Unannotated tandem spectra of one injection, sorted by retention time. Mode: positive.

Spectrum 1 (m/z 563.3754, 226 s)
{563.382, 100}
{337.102, 20}
{561.328, 19}
{317.153, 13}
{259.093, 11}
{363.178, 10}
{366.144, 10}
{561.039, 10}
{161.001, 9}
{381.160, 9}
{421.244, 9}
{257.060, 9}
{200.898, 9}
{418.095, 9}
{450.884, 8}
{434.904, 8}
{542.113, 8}
{561.749, 8}

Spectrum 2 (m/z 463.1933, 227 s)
{463.197, 100}
{460.280, 7}
{149.057, 6}
{403.280, 5}
{192.997, 4}
{422.101, 4}
{360.094, 4}
{437.053, 4}
{368.995, 4}
{379.818, 4}
{390.982, 4}
{281.104, 4}
{398.023, 4}
{428.196, 4}
{377.155, 3}
{299.085, 3}
{331.223, 3}
{447.267, 3}

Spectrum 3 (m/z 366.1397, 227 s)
{366.137, 100}
{243.099, 27}
{259.058, 15}
{115.074, 15}
{185.099, 14}
{345.122, 14}
{176.072, 14}
{264.133, 13}
{331.139, 12}
{342.871, 12}
{279.109, 10}
{321.110, 10}
{266.055, 10}
{274.877, 9}
{339.069, 9}

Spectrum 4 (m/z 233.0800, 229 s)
{233.076, 100}
{188.097, 11}
{219.985, 11}
{219.023, 9}
{193.110, 9}
{119.028, 9}
{161.007, 8}
{144.994, 8}
{160.958, 7}
{105.042, 7}
{209.062, 7}
{230.056, 7}
{172.072, 6}
{195.006, 6}
{105.027, 6}
{211.058, 6}
{146.108, 6}
{178.994, 5}

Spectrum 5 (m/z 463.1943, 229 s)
{463.196, 100}
{243.087, 10}
{461.249, 9}
{347.111, 8}
{249.113, 6}
{297.160, 5}
{430.528, 5}
{98.988, 5}
{388.900, 5}
{149.060, 4}
{309.937, 4}
{163.025, 4}
{341.046, 4}
{180.013, 4}
{263.142, 4}
{286.923, 4}
{337.105, 4}
{348.236, 4}

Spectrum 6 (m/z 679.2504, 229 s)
{365.134, 100}
{337.102, 46}
{338.108, 25}
{366.141, 20}
{677.283, 13}
{349.080, 12}
{469.103, 11}
{565.008, 11}
{443.178, 9}
{470.200, 9}
{393.120, 9}
{395.944, 9}
{624.419, 8}
{174.878, 8}
{361.158, 8}
{363.074, 8}
{333.055, 7}
{359.957, 7}

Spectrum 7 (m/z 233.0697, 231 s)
{209.106, 100}
{77.033, 80}
{191.132, 66}

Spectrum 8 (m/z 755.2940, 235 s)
{635.272, 100}
{695.288, 72}
{575.254, 62}
{337.094, 49}
{281.163, 48}
{445.216, 43}
{731.051, 43}
{753.516, 43}
{357.212, 41}
{741.366, 38}
{694.883, 37}
{180.103, 35}
{260.157, 35}
{337.120, 35}
{303.019, 34}
{524.074, 34}
{605.003, 34}
{576.263, 33}

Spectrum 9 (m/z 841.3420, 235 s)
{841.345, 100}
{781.331, 17}
{598.895, 10}
{663.977, 9}
{721.307, 8}
{480.283, 8}
{616.754, 7}
{393.233, 7}
{617.364, 7}
{632.929, 7}
{782.332, 7}
{661.303, 7}
{698.508, 7}
{237.167, 6}
{349.416, 6}
{740.966, 6}
{815.023, 6}
{815.146, 6}

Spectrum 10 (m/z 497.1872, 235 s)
{275.238, 100}
{462.010, 98}
{407.851, 73}
{459.878, 71}
{208.024, 67}
{495.264, 64}
{493.941, 62}
{462.317, 60}
{488.116, 60}
{335.144, 58}
{183.102, 56}
{309.179, 56}
{439.237, 56}
{236.127, 51}
{283.032, 51}
{481.259, 51}
{157.100, 49}
{271.144, 49}

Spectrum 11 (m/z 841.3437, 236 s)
{841.347, 100}
{781.319, 18}
{782.321, 11}
{721.304, 8}
{783.349, 8}
{722.311, 5}
{219.094, 5}
{590.165, 4}
{279.174, 4}
{339.192, 4}
{757.468, 4}
{763.115, 4}
{822.228, 4}
{586.204, 4}
{821.509, 4}
{408.128, 3}
{708.561, 3}
{378.151, 3}

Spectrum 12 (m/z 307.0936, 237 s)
{307.094, 100}
{239.109, 5}
{245.072, 4}
{235.091, 4}
{215.188, 3}
{77.038, 3}
{125.084, 3}
{227.109, 2}
{286.079, 2}
{157.001, 2}

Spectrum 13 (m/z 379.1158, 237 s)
{379.118, 100}
{377.028, 10}
{377.210, 10}
{317.992, 9}
{361.019, 9}
{342.089, 8}
{322.117, 7}
{363.144, 7}
{332.171, 6}
{368.065, 6}
{299.136, 6}
{337.371, 6}
{177.093, 5}
{253.051, 5}
{355.227, 5}
{263.085, 5}
{294.828, 5}
{151.987, 5}

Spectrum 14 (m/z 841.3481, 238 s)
{841.349, 100}
{781.327, 20}
{294.923, 10}
{721.299, 9}
{341.208, 8}
{409.127, 8}
{601.259, 7}
{732.963, 7}
{618.261, 6}
{388.121, 6}
{301.183, 6}
{545.582, 6}
{605.032, 6}
{661.303, 6}
{222.153, 5}
{430.831, 5}
{800.597, 5}
{178.081, 5}

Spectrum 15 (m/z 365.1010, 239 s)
{363.218, 100}
{253.102, 75}
{352.061, 70}
{341.175, 59}
{211.076, 57}
{245.038, 57}
{325.055, 57}
{363.297, 57}
{127.034, 55}
{203.142, 52}
{307.167, 52}
{197.105, 50}
{130.999, 48}
{202.994, 48}
{332.010, 48}
{363.253, 48}
{243.108, 45}
{289.086, 45}

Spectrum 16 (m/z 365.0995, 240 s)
{365.103, 100}
{180.993, 21}
{306.150, 10}
{311.127, 10}
{243.110, 8}
{363.184, 7}
{241.143, 7}
{220.074, 6}
{262.127, 6}
{236.101, 6}
{251.010, 4}
{339.013, 4}
{341.025, 4}
{133.968, 4}
{211.144, 4}
{249.091, 4}
{348.102, 4}
{244.098, 4}

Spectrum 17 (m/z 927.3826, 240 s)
{927.378, 100}
{867.360, 25}
{807.300, 14}
{807.333, 12}
{701.098, 8}
{617.269, 8}
{868.380, 8}
{556.377, 7}
{447.743, 7}
{307.177, 7}
{869.370, 7}
{857.973, 6}
{204.099, 5}
{270.873, 5}
{253.145, 5}
{506.619, 5}
{563.924, 5}
{741.099, 5}

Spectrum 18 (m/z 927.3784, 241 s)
{927.381, 100}
{867.362, 14}
{868.375, 6}
{365.215, 6}
{435.063, 4}
{807.325, 3}
{657.351, 3}
{924.463, 3}
{148.973, 3}
{377.901, 3}
{556.980, 3}
{777.843, 3}
{820.740, 3}
{807.365, 3}
{609.359, 3}
{633.997, 3}
{687.303, 3}
{747.331, 3}

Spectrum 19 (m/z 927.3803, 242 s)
{927.380, 100}
{867.364, 17}
{868.363, 9}
{807.337, 9}
{582.616, 4}
{895.777, 4}
{808.362, 4}
{868.309, 4}
{247.048, 3}
{256.168, 3}
{832.987, 3}
{852.947, 3}
{869.367, 3}
{881.701, 3}
{168.074, 3}
{291.158, 3}
{157.046, 3}
{391.079, 3}

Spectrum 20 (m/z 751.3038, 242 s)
{437.195, 100}
{438.200, 34}
{593.246, 13}
{381.121, 9}
{408.066, 9}
{437.125, 8}
{729.927, 8}
{679.795, 8}
{749.484, 8}
{401.063, 7}
{456.911, 7}
{159.117, 7}
{470.215, 7}
{372.201, 7}
{395.156, 7}
{239.937, 7}
{356.184, 7}
{614.757, 7}

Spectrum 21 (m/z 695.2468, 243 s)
{381.135, 100}
{337.101, 25}
{382.133, 20}
{399.777, 11}
{692.401, 11}
{381.086, 10}
{423.190, 10}
{693.233, 10}
{317.214, 9}
{655.937, 9}
{297.138, 9}
{676.465, 8}
{383.202, 8}
{415.094, 8}
{670.017, 7}
{656.535, 7}
{444.197, 6}
{585.142, 6}

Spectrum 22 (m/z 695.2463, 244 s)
{381.134, 100}
{382.146, 16}
{337.106, 14}
{338.123, 13}
{395.171, 7}
{449.212, 7}
{693.417, 6}
{297.033, 5}
{335.214, 5}
{693.328, 5}
{447.248, 5}
{383.100, 5}
{467.171, 5}
{679.303, 5}
{621.079, 5}
{219.099, 5}
{295.941, 5}
{417.046, 4}

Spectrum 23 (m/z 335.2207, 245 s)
{335.222, 100}
{150.064, 17}
{149.059, 11}
{256.090, 11}
{262.998, 10}
{278.175, 9}
{191.076, 8}
{313.016, 7}
{318.205, 7}
{82.069, 7}
{293.049, 6}
{151.093, 6}
{208.080, 6}
{320.184, 6}
{333.203, 6}
{252.753, 6}
{236.974, 5}

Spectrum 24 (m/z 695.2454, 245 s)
{381.134, 100}
{337.103, 20}
{382.137, 18}
{338.109, 16}
{394.232, 6}
{661.323, 6}
{693.433, 6}
{297.095, 5}
{473.159, 5}
{156.102, 5}
{487.315, 5}
{693.348, 5}
{558.065, 5}
{85.093, 5}
{217.059, 5}
{366.136, 5}
{321.175, 4}
{444.001, 4}

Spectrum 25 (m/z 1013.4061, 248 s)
{1013.420, 100}
{953.405, 9}
{833.359, 5}
{620.238, 4}
{814.383, 4}
{360.231, 4}
{337.103, 4}
{507.562, 4}
{938.712, 4}
{888.420, 4}
{895.117, 4}
{277.158, 4}
{700.974, 4}
{1009.171, 4}
{917.487, 3}
{168.062, 3}
{581.290, 3}
{951.099, 3}

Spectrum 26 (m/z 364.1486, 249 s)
{172.943, 100}
{362.201, 57}
{98.057, 53}
{233.198, 51}
{359.141, 51}
{334.101, 49}
{136.920, 43}
{341.109, 41}
{305.111, 39}
{154.929, 37}
{202.148, 37}
{329.200, 37}
{342.214, 37}
{323.124, 35}
{163.074, 31}

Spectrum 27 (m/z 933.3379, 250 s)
{619.225, 100}
{620.228, 35}
{621.227, 10}
{469.050, 6}
{637.238, 5}

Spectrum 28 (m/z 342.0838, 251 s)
{149.059, 100}
{105.031, 79}
{283.027, 74}
{265.017, 20}
{239.002, 16}
{342.084, 14}
{284.030, 12}
{150.063, 9}
{106.034, 9}
{285.027, 8}
{220.990, 6}
{212.984, 6}
{340.114, 6}
{281.033, 5}
{182.974, 4}

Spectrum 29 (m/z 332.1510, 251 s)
{149.059, 100}
{150.062, 11}
{105.031, 10}

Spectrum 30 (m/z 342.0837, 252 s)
{149.059, 100}
{283.027, 91}
{105.031, 69}
{342.084, 21}
{163.074, 20}
{239.000, 19}
{265.016, 19}
{281.031, 14}
{340.116, 13}
{285.028, 11}
{150.061, 9}
{284.029, 9}
{182.973, 5}
{196.953, 5}
{200.984, 4}
{220.987, 4}
{267.018, 4}

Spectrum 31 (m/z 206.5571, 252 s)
{105.030, 100}
{195.047, 30}
{197.014, 18}
{204.054, 18}
{152.960, 5}
{196.770, 5}
{198.023, 5}
{81.028, 4}

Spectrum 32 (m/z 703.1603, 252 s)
{407.058, 100}
{409.055, 26}
{408.060, 22}
{389.049, 20}
{703.161, 10}
{391.041, 9}
{410.056, 8}
{390.055, 5}
{160.991, 4}

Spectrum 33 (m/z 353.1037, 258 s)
{233.077, 100}
{353.104, 37}
{331.305, 16}
{113.075, 10}
{123.003, 8}
{261.147, 8}
{270.139, 8}
{131.087, 8}
{308.744, 8}
{333.198, 8}
{351.207, 8}
{239.065, 7}
{318.710, 7}
{133.084, 7}
{124.085, 7}
{134.060, 7}
{205.102, 7}
{113.097, 6}

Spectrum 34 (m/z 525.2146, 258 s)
{525.212, 100}
{261.111, 15}
{485.096, 11}
{305.098, 9}
{359.015, 8}
{175.086, 7}
{127.040, 6}
{273.175, 6}
{157.076, 5}
{369.238, 5}
{494.149, 5}
{261.086, 5}
{102.066, 5}
{107.963, 5}
{447.753, 5}
{523.112, 5}
{282.973, 5}
{342.298, 5}

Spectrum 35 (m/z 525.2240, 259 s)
{305.102, 100}
{487.738, 64}
{463.028, 62}
{523.195, 62}
{286.206, 56}
{372.173, 56}
{193.124, 54}
{306.078, 52}
{141.071, 51}
{416.999, 51}
{421.874, 51}
{149.126, 46}
{416.005, 46}
{327.047, 41}
{329.147, 41}
{142.075, 39}
{241.201, 39}
{212.155, 38}

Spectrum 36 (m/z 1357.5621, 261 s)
{1357.566, 100}
{1297.545, 10}
{1298.558, 7}
{1135.282, 6}
{338.107, 6}
{1355.529, 5}
{1044.967, 5}
{1338.712, 5}
{1338.770, 5}
{598.077, 5}
{419.111, 5}
{975.092, 5}
{664.133, 4}
{267.158, 4}
{352.281, 4}
{429.115, 4}
{1114.656, 4}
{1129.534, 4}

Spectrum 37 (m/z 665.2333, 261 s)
{351.122, 100}
{337.108, 76}
{352.125, 23}
{338.108, 15}

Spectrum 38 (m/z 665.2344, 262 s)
{351.121, 100}
{337.104, 96}
{352.127, 23}
{338.104, 17}
{353.119, 7}
{243.159, 4}

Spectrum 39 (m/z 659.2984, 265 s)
{345.180, 100}
{337.111, 23}
{338.114, 11}
{346.180, 10}
{625.803, 9}
{657.376, 7}
{350.289, 6}
{527.018, 6}
{158.999, 6}
{293.176, 6}
{171.102, 6}
{196.113, 6}
{656.879, 6}
{369.206, 5}
{457.226, 5}
{635.039, 5}
{406.194, 5}
{479.718, 5}

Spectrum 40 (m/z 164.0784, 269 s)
{105.031, 100}
{164.079, 38}
{106.036, 13}

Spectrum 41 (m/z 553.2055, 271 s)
{553.204, 100}
{551.311, 23}
{551.570, 13}
{333.098, 8}
{149.060, 6}
{551.660, 6}
{550.980, 5}
{463.754, 4}
{550.671, 4}
{193.080, 3}
{153.100, 3}
{162.053, 3}
{166.092, 3}
{388.213, 3}
{549.813, 3}
{124.081, 3}
{312.233, 3}
{337.142, 2}

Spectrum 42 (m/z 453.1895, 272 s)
{453.190, 100}
{337.105, 7}
{164.144, 7}
{317.200, 6}
{331.059, 5}
{115.075, 5}
{274.178, 5}
{295.070, 5}
{438.367, 5}
{410.293, 4}
{192.906, 4}
{430.263, 4}
{437.359, 4}
{221.138, 4}
{111.114, 4}
{427.129, 4}
{353.182, 4}
{400.139, 4}

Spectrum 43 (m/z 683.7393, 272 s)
{681.742, 100}
{133.086, 66}
{366.143, 51}
{365.135, 37}
{338.117, 33}
{682.093, 28}
{166.089, 23}
{210.110, 21}
{367.139, 21}
{188.103, 20}
{237.149, 19}
{337.100, 17}
{221.139, 17}
{571.561, 17}
{407.203, 15}
{89.059, 15}
{632.339, 15}
{680.459, 15}

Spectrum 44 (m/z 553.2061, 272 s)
{553.204, 100}
{551.318, 26}
{551.654, 10}
{551.572, 9}
{431.170, 5}
{333.095, 4}
{155.099, 4}
{388.312, 3}
{549.992, 3}
{550.647, 3}
{89.057, 2}
{550.337, 2}
{133.082, 2}
{144.079, 2}
{529.290, 2}
{550.065, 2}
{551.249, 2}
{133.068, 2}

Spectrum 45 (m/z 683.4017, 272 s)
{683.399, 100}
{366.142, 76}
{365.138, 68}
{337.108, 37}
{338.109, 31}
{681.740, 22}
{89.055, 16}
{133.085, 13}
{681.399, 12}
{680.466, 10}
{339.115, 8}
{367.142, 8}
{177.115, 6}
{188.105, 6}
{680.084, 6}
{680.345, 5}
{291.239, 5}
{657.374, 5}

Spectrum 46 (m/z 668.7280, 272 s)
{668.727, 100}
{133.084, 14}
{667.072, 14}
{177.112, 7}
{666.703, 6}
{89.055, 5}
{311.200, 5}
{495.250, 5}
{144.076, 4}
{188.110, 4}
{291.225, 4}
{270.143, 3}
{661.396, 3}
{666.028, 3}
{451.222, 3}
{210.128, 3}
{166.088, 3}
{221.135, 3}

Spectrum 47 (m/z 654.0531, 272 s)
{654.050, 100}
{337.104, 21}
{652.379, 14}
{652.042, 13}
{177.113, 11}
{133.086, 10}
{188.102, 8}
{166.092, 5}
{124.079, 4}
{365.136, 4}
{265.148, 4}
{155.097, 4}
{210.117, 4}
{89.058, 4}
{87.039, 3}
{243.151, 3}
{495.256, 3}
{144.075, 3}

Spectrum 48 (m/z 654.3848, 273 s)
{654.385, 100}
{652.731, 23}
{652.386, 16}
{652.043, 11}
{451.232, 10}
{166.091, 10}
{177.112, 7}
{89.058, 7}
{188.100, 5}
{311.206, 4}
{353.180, 3}
{495.254, 3}
{289.700, 3}
{333.216, 3}
{121.062, 3}
{133.086, 3}
{362.130, 3}
{247.201, 3}

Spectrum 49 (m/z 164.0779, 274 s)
{105.031, 100}
{164.078, 37}
{106.034, 17}

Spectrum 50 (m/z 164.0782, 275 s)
{105.031, 100}
{164.078, 45}
{106.034, 13}

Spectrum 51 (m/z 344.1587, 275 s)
{163.075, 100}
{105.031, 13}
{164.078, 10}

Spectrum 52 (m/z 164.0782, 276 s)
{105.031, 100}
{164.078, 30}
{106.034, 10}

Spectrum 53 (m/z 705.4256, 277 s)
{365.137, 100}
{705.422, 24}
{366.141, 20}

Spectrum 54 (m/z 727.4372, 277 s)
{727.435, 100}
{725.457, 13}
{724.955, 13}
{133.085, 6}
{177.111, 4}
{89.057, 3}
{724.423, 3}
{221.140, 2}
{291.235, 2}
{155.098, 2}
{199.125, 1}
{716.446, 1}
{247.206, 1}
{166.090, 1}
{131.068, 1}
{265.163, 1}
{165.090, 1}
{243.155, 1}

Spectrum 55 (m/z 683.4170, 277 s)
{683.409, 100}
{680.929, 10}
{681.430, 7}
{133.084, 6}
{365.138, 5}
{177.112, 5}
{366.140, 4}
{221.138, 3}
{680.400, 3}
{291.233, 3}
{89.057, 3}
{247.207, 3}
{155.099, 2}
{265.166, 2}
{338.110, 2}
{199.124, 2}
{243.153, 2}
{672.420, 2}

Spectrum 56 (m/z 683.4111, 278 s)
{683.409, 100}
{680.928, 13}
{681.433, 10}
{133.085, 5}
{177.112, 3}
{366.141, 3}
{365.137, 3}
{89.056, 2}
{672.419, 2}
{680.398, 2}
{291.233, 2}
{265.166, 2}
{337.107, 2}
{155.098, 1}
{221.137, 1}
{199.124, 1}
{166.090, 1}
{85.098, 1}

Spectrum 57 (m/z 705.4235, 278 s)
{705.422, 100}
{365.138, 29}
{702.941, 12}
{703.450, 10}
{366.142, 5}
{133.085, 4}
{177.111, 3}
{89.057, 2}
{221.140, 2}
{702.408, 2}
{291.234, 1}
{199.127, 1}
{694.429, 1}
{247.208, 1}

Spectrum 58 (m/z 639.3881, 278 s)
{639.383, 100}
{636.903, 7}
{637.403, 6}
{133.085, 5}
{89.056, 4}
{177.112, 3}
{636.371, 2}
{221.139, 2}
{291.232, 2}
{199.128, 2}
{247.205, 2}
{628.394, 1}
{628.898, 1}
{339.159, 1}
{146.094, 1}
{292.236, 1}
{265.167, 1}
{85.098, 1}

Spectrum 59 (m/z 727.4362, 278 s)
{727.434, 100}
{724.957, 15}
{725.455, 13}
{133.084, 7}
{177.112, 5}
{89.057, 4}
{716.437, 2}
{265.165, 2}
{166.094, 2}
{291.232, 2}
{221.144, 2}
{144.076, 2}
{247.206, 2}
{188.108, 2}
{407.208, 2}
{716.946, 1}
{725.516, 1}
{724.423, 1}

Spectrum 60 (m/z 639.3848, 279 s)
{639.382, 100}
{636.902, 9}
{637.406, 6}
{133.084, 4}
{177.113, 3}
{636.371, 2}
{247.206, 2}
{221.141, 2}
{89.056, 2}
{199.125, 2}
{291.233, 2}
{628.385, 1}
{265.167, 1}
{165.091, 1}
{628.895, 1}
{339.160, 1}
{87.040, 1}
{155.097, 1}

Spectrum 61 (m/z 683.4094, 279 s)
{683.408, 100}
{680.926, 9}
{681.432, 9}
{177.113, 4}
{365.140, 3}
{366.141, 3}
{133.084, 3}
{247.209, 2}
{680.387, 2}
{291.235, 2}
{311.199, 2}
{672.416, 1}
{89.057, 1}
{144.076, 1}
{672.922, 1}
{337.107, 1}
{221.139, 1}
{673.427, 1}

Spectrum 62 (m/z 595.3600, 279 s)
{595.356, 100}
{133.085, 5}
{592.877, 4}
{593.379, 4}
{177.114, 3}
{89.057, 3}
{592.347, 3}
{221.139, 2}
{291.233, 2}
{584.866, 2}
{247.209, 1}
{584.361, 1}
{165.090, 1}
{166.091, 1}
{292.236, 1}
{243.153, 1}
{155.097, 1}
{276.159, 1}

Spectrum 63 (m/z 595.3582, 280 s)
{595.357, 100}
{592.877, 6}
{133.084, 4}
{592.351, 4}
{177.112, 4}
{593.381, 3}
{89.056, 3}
{584.365, 2}
{199.126, 2}
{584.867, 2}
{291.235, 2}
{221.141, 1}
{247.205, 1}
{165.092, 1}
{166.091, 1}
{121.063, 1}
{521.301, 1}
{243.155, 1}

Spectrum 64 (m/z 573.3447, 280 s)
{573.344, 100}
{570.864, 5}
{133.085, 4}
{89.056, 3}
{571.362, 3}
{177.113, 3}
{562.353, 2}
{155.099, 2}
{570.327, 2}
{221.139, 2}
{571.001, 2}
{291.235, 1}
{121.063, 1}
{243.152, 1}
{265.167, 1}
{570.672, 1}
{199.126, 1}
{210.117, 1}

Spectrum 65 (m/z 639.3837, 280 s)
{639.381, 100}
{636.904, 6}
{637.404, 5}
{133.086, 4}
{177.113, 4}
{221.139, 3}
{89.057, 2}
{291.235, 2}
{636.374, 2}
{628.893, 2}
{628.393, 2}
{199.129, 1}
{407.205, 1}
{247.206, 1}
{565.322, 1}
{629.406, 1}
{209.119, 1}
{166.087, 1}

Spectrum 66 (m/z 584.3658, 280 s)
{133.084, 100}
{581.334, 95}
{581.837, 81}
{89.056, 74}
{177.109, 43}
{582.328, 38}
{407.210, 34}
{85.098, 32}
{221.142, 28}
{291.237, 27}
{551.330, 27}
{311.202, 26}
{210.114, 26}
{188.100, 23}
{247.207, 22}
{166.092, 22}
{87.042, 22}
{452.232, 21}

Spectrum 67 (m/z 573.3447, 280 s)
{573.343, 100}
{570.868, 5}
{133.085, 5}
{177.112, 4}
{571.002, 4}
{570.339, 3}
{89.057, 3}
{571.353, 2}
{291.234, 2}
{570.672, 2}
{209.117, 2}
{562.352, 1}
{121.064, 1}
{221.137, 1}
{562.857, 1}
{232.132, 1}
{85.097, 1}
{247.204, 1}

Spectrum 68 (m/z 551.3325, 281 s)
{551.331, 100}
{133.085, 4}
{548.321, 4}
{89.057, 3}
{548.840, 3}
{548.824, 3}
{549.345, 2}
{155.097, 2}
{124.080, 2}
{121.063, 2}
{177.113, 2}
{210.114, 1}
{199.125, 1}
{165.088, 1}
{291.230, 1}
{540.343, 1}
{85.095, 1}
{166.089, 1}

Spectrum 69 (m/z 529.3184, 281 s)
{529.317, 100}
{177.114, 4}
{133.084, 3}
{526.640, 2}
{121.062, 2}
{526.798, 2}
{85.099, 2}
{526.840, 2}
{221.136, 2}
{89.054, 2}
{291.235, 2}
{526.309, 2}
{518.830, 2}
{527.335, 2}
{518.328, 2}
{527.304, 2}
{166.088, 1}
{165.088, 1}

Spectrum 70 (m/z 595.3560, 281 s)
{595.355, 100}
{592.877, 5}
{177.114, 5}
{133.086, 4}
{593.372, 3}
{592.351, 3}
{89.056, 2}
{221.137, 2}
{247.211, 2}
{291.232, 2}
{243.156, 2}
{451.237, 2}
{584.862, 1}
{121.063, 1}
{407.215, 1}
{209.116, 1}
{309.198, 1}
{80.050, 1}

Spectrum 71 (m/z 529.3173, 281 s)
{529.317, 100}
{133.085, 5}
{526.643, 4}
{527.316, 4}
{526.979, 3}
{89.055, 3}
{526.809, 3}
{177.111, 2}
{155.098, 2}
{518.325, 2}
{526.307, 2}
{526.848, 2}
{121.064, 2}
{265.165, 2}
{85.098, 2}
{210.116, 2}
{247.207, 2}
{87.041, 2}

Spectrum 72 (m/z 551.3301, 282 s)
{551.331, 100}
{133.086, 6}
{85.096, 4}
{165.090, 4}
{549.343, 4}
{221.139, 4}
{177.111, 3}
{548.819, 3}
{548.329, 3}
{199.125, 3}
{291.227, 2}
{221.170, 2}
{243.150, 2}
{477.273, 2}
{121.062, 2}
{210.117, 2}
{144.080, 2}
{175.095, 2}

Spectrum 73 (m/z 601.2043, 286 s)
{601.205, 100}
{381.099, 3}
{233.076, 3}
{89.056, 3}
{382.091, 2}
{177.117, 2}
{573.341, 2}
{598.399, 2}
{583.440, 2}
{146.095, 1}
{586.273, 1}
{558.292, 1}
{335.690, 1}
{383.099, 1}
{337.112, 1}
{113.057, 1}
{234.080, 1}
{521.295, 1}

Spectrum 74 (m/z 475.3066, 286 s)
{473.346, 100}
{475.309, 59}

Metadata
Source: Homo sapiens
Mass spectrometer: maXis
Study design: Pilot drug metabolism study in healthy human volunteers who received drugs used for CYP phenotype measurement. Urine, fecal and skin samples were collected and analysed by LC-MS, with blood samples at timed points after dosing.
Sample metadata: material: feces; clinical group: healthy
Project: DrugMetabolism
Repository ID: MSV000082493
